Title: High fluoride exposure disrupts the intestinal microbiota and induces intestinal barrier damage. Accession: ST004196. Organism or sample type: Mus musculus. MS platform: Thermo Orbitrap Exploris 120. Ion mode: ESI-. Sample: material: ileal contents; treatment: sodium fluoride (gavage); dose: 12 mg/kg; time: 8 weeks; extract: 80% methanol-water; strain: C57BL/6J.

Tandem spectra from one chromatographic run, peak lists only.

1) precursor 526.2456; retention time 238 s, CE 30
526.2456:100 152.9955:6 124.0074:4 351.0551:2 122.9754:2 439.2699:1 438.2682:1 78.9587:1 508.2318:1 153.9987:1

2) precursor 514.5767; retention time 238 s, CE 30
514.2826:100 514.4840:1 514.0809:1 514.4437:1

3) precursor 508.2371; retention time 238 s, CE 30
508.2357:100 279.2320:3 280.2366:3 152.9957:1

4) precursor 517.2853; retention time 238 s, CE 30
517.2853:100 516.2853:34 517.4901:1 517.0831:1 517.1232:1

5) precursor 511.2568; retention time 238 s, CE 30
511.2542:100 56.9196:4

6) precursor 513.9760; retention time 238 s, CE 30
57.1436:100

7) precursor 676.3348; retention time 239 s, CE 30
676.3337:100 676.6379:1 676.0305:1 676.0913:1 676.5706:1

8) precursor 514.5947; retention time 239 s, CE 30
57.1436:100

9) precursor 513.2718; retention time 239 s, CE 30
513.2699:100 56.9197:4 57.0312:3

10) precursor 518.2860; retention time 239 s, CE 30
518.2863:100 517.2864:31 518.4917:1 518.0801:1

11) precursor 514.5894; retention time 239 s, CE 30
57.1436:100

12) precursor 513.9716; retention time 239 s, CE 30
57.1436:100
